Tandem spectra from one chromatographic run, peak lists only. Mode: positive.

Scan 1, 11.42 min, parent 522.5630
522.5624(100);520.5773(46);448.1926(12);319.3029(15);296.3265(11)
285.3093(12);282.3167(13);268.2930(12);264.2679(43);262.2439(11)
135.0806(13);133.0872(12);111.0464(15);95.0874(11)

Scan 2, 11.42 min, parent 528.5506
528.5505(100);526.5547(15);526.5212(20);526.4873(12);525.5769(21)
434.2672(14);282.2853(11);268.3081(12);226.2546(11);221.1408(12)
179.1412(15);148.9829(17);137.0958(11);123.1132(12)

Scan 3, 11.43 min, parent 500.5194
500.5197(100);498.5817(25);497.5741(77);356.1129(9);327.2519(11)
298.2733(10);288.1301(9);282.3187(10);268.2951(10);249.1203(13)
226.9452(9);158.9684(13);124.0856(9);123.0427(11)

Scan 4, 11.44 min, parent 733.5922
733.5860(100);731.6622(34);731.6161(50);731.5542(87);730.6042(14)
729.6105(15);671.7660(16);671.5336(33);230.9914(17);189.1261(15)
185.0801(18);184.0725(22);140.1476(14);125.0840(16)

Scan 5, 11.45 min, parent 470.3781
470.3777(100);467.5439(14);431.4255(14);389.3677(13);279.1443(14)
254.2828(21);244.2619(23);226.2513(17);209.0772(13);190.0924(13)
175.1407(14);167.0751(15);163.1441(14);135.0020(16)

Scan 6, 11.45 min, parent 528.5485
528.5500(100);526.5873(31);526.5385(23);525.5785(35);481.3753(19)
471.4609(19);449.4852(16);301.2986(16);300.2918(16);243.1664(15)
221.2175(16);193.0805(18);109.1026(20);98.1116(16)

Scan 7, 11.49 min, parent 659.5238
659.5181(100);657.5817(14);607.3790(28);602.5826(18);601.5212(14)
599.5119(18);597.5248(17);551.3257(24);544.0418(14);539.4736(17)
495.2622(22);419.3173(22);166.0920(14);124.0848(17)

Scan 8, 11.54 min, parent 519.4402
517.4993(41);517.4254(51);464.5404(42);397.3745(37);293.2130(38)
283.2740(37);280.2541(36);270.3127(52);265.1872(37);264.2660(100)
254.2440(45);252.2670(55);242.2461(39);221.1194(39)

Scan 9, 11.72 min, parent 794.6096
794.6072(100);695.5790(12);660.5759(23);631.6622(13);527.2129(12)
511.5562(13);510.5486(17);454.2503(16);272.9310(16);249.2636(15)
183.1375(19);179.1112(14);147.1030(13);94.0644(13)

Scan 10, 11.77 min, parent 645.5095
645.5129(100);643.6032(13);643.5322(17);587.5034(26);586.4891(19)
585.4904(23);574.5140(20);438.9101(11);350.2209(17);345.2388(10)
282.2803(17);264.2682(22);263.9685(11);121.1011(12)

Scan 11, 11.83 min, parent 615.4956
615.4997(100);613.6264(25);613.5654(48);574.5131(21);559.5046(36)
557.4595(36);497.4612(25);402.1443(16);359.2928(14);249.1605(15)
129.0611(21);124.0870(50);117.0684(15);112.8950(15)

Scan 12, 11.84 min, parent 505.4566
503.4445(82);503.4000(83);503.3087(85);389.3044(61);294.3103(66)
270.3173(90);270.2778(60);259.2004(61);240.2668(100);237.1399(70)
208.1438(61);196.0193(60);193.0085(65);95.0891(61)

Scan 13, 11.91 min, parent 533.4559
533.4510(100);531.5475(52);531.4708(54);531.4389(99);531.2957(38)
528.4065(39);494.5271(56);485.3831(36);411.2691(36);353.8092(48)
231.0669(56);148.9803(40);135.0043(37);95.0892(39)

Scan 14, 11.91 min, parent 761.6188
759.6940(19);759.6514(23);759.5736(44);699.5583(13);563.3003(9)
494.5690(16);353.1850(12);311.2936(10);184.0735(100);177.1114(10)
166.1017(11);125.0595(13);104.1053(10);96.0901(9)

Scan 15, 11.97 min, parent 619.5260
619.5257(100);617.4970(28);616.5851(9);616.5272(12);560.6361(9)
560.5156(14);559.5092(20);558.4495(10);477.5086(10);318.0667(11)
282.2835(9);264.2683(19);252.2747(8);111.1181(9)

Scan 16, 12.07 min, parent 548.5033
532.5391(21);284.2868(19);270.3130(34);268.3051(18);256.2600(17)
219.1761(28);180.1080(14);167.0688(46);163.1118(46);150.0621(19)
149.0599(100);137.1375(16);121.0988(21);107.0502(82)

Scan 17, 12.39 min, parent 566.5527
521.5859(5);520.5800(15);308.2935(14);299.3056(7);283.2799(8)
282.3109(12);282.2785(33);266.2741(4);265.2709(21);264.2679(100)
253.2722(5);252.2670(18)

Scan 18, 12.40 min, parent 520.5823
520.5812(100);518.4996(14);518.4557(11);475.3818(10);462.2649(10)
271.3218(17);270.3163(13);268.3000(12);265.2687(16);264.2663(31)
259.1272(9);256.2687(10);254.2497(10);130.1553(10)

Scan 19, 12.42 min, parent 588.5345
588.5349(100);586.5381(36);586.3777(3);585.8990(3);585.5355(47)
529.5292(3);326.3247(10);325.3190(26);309.2957(8);308.2939(53)
307.3130(18);262.2505(5);207.1962(4);174.2057(3)

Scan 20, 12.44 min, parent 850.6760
850.6790(100);847.6653(11);847.6172(12);846.6134(13);562.3484(10)
445.1049(10);300.0684(10);287.1963(9);285.9075(11);281.0444(11)
267.1503(10);227.1227(10);216.9234(16);184.0730(14)

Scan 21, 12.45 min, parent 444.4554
444.4561(100);442.4583(8);442.4039(11);442.2994(12);399.2548(12)
395.1361(11);308.1210(8);259.1275(8);205.0870(9);199.1045(8)
149.1359(12);124.0835(8);113.0623(10);100.0786(8)

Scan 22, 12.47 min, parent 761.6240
761.6201(34);759.6780(13);759.5779(18);758.6227(9);758.5654(7)
757.6382(10);702.5704(6);508.5699(9);186.0750(9);185.0717(16)
184.1033(6);184.0721(100);155.1819(6);125.0003(6)

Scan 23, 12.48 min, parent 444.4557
444.4559(100);442.3510(12);398.2548(12);331.3562(12);309.1293(11)
287.2055(11);265.1290(11);221.0900(13);206.1867(10);158.9587(10)
139.0739(12);125.1305(12);125.0926(11);124.0919(13)

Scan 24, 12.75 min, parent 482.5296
482.5281(100);480.5119(11);464.5195(11);441.4128(10);393.1582(9)
287.3138(8);285.0706(8);258.2818(11);254.2840(17);252.0970(10)
226.2544(11);177.1325(11);153.0106(10);129.0974(8)

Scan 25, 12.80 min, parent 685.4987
682.4477(12);628.5505(14);627.5259(23);620.5146(15);618.5110(56)
617.5073(100);485.5002(12);359.2057(12);318.2088(13);313.2812(15)
166.0946(15);151.1570(15);139.1090(13);125.1370(12)

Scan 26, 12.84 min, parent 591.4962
591.4937(64);589.5801(15);589.5194(11);331.1143(11);325.3219(67)
311.3138(16);310.3096(14);309.3371(13);309.2937(37);308.2942(100)
307.3121(29);306.2739(11);293.3123(11);264.2708(20)

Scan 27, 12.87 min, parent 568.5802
568.5780(100);566.6060(11);549.5759(13);548.5720(13);521.5822(24)
520.5786(40);300.2876(13);283.3184(12);282.3138(25);282.2800(15)
265.2712(18);264.2651(42);254.2801(15);227.0379(13)

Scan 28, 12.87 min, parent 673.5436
673.5406(100);671.5221(24);617.5019(29);615.5602(52);613.5473(35)
613.5079(29);516.9344(23);420.3684(26);332.0294(22);286.3132(23)
221.1341(23);152.1263(27);139.1277(24);111.1172(24)

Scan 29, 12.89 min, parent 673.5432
673.5376(100);632.4429(14);617.5029(16);616.5712(15);614.5615(18)
613.5154(19);416.3273(16);337.2736(14);314.2428(14);166.0951(13)
125.1305(14);124.0875(15);121.0702(14);109.1050(14)

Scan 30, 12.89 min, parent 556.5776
556.5789(100);554.8765(19);554.5652(37);553.5134(16);494.5459(20)
492.5518(17);468.3188(17);301.1049(16);291.2388(15);281.1369(17)
234.8927(18);234.1226(17);195.1741(16);111.1194(18)

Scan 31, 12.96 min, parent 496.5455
496.5457(100);494.9507(7);494.5660(74);478.5385(8);371.1647(7)
310.3401(8);270.3074(9);268.2979(7);258.2765(10);255.2870(6)
254.2826(35);242.2421(6);240.2690(10);198.9919(5)

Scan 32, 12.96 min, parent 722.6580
722.6505(100);720.6421(28);720.5789(12);719.7975(11);685.5404(11)
669.5363(12);463.0897(11);435.3234(10);334.9268(10);258.2892(12)
239.1715(12);174.0033(11);164.0161(12);96.9415(12)

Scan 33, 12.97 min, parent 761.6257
761.6237(27);761.6165(29);759.6848(24);759.6625(15);759.6133(44)
759.5681(21);641.5093(10);491.4234(9);315.0046(12);305.3247(9)
304.2800(9);185.0746(17);184.0724(100);123.9393(9)

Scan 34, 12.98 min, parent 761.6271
761.6251(41);759.6810(36);759.5729(22);758.5700(15);644.5285(10)
643.5212(9);339.3064(9);185.0706(15);184.0727(100);174.1422(15)
121.1030(9);115.1129(9);111.0922(9);110.0679(10)

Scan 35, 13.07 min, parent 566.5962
563.3944(35);521.5854(64);520.5847(100);394.4560(33);392.3898(31)
310.3141(34);282.3156(80);282.2778(38);264.2699(78);255.0980(31)
205.0783(34);187.1519(31);160.0460(35);137.0095(33)

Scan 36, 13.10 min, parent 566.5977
521.5829(92);520.5773(100);510.5589(63);508.5565(40);285.2920(35)
278.1485(36);271.1250(36);268.0536(39);264.2685(62);263.2584(37)
249.2265(39);226.9484(36);123.0953(42);112.8993(38)

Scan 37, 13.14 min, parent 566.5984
520.5819(100);509.5717(39);284.2888(39);282.3348(49);282.3103(84)
282.2747(50);264.2688(44);256.8152(56);203.0050(42);200.9765(40)
195.0881(38);176.1126(42);138.9006(40);124.0831(44)

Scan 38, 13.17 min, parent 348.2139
322.1789(5);249.1359(9);248.1468(20);241.1029(6);232.1493(5)
231.1433(13);230.1852(6);230.1389(100);206.1386(9);191.0887(7)
189.1129(6);165.1087(8);150.0910(6);148.0862(19)

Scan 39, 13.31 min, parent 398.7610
379.7735(12);370.2460(28);355.2152(19);339.2210(17);338.2039(24)
337.2038(100);331.2165(11);320.1955(13);319.1932(67);313.2053(17)
264.2684(19);256.0015(11);184.0722(27);163.0132(15)

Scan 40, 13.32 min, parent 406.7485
394.2843(14);353.1746(19);351.1647(16);336.1706(35);335.1636(100)
333.2426(31);295.2010(13);271.1249(13);264.2629(21);256.0066(17)
255.0660(13);184.0703(41);163.0143(21);124.9991(16)

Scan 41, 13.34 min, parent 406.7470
385.7822(19);385.2865(18);353.1750(20);341.2329(30);335.1636(100)
334.1730(18);333.2393(18);329.1682(21);298.2760(16);298.0951(18)
275.1790(17);264.2661(33);184.0724(64);124.9983(21)

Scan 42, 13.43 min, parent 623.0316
623.0302(100);576.0672(31);553.4771(27);540.0059(46);531.0364(26)
490.9163(27);439.2763(28);416.9591(27);396.0233(24);365.1113(28)
250.9333(30);207.9860(26);143.9951(53);121.1074(31)

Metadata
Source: Homo sapiens
Instrument: maXis
Sample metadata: material: cystic fibrosis sputum; clinical group: cystic fibrosis; treatment: culture in medium at set pH; dose: pH 8
Title: WinCF pH Experiment Dec 2015
Keywords: Cystic Fibrosis
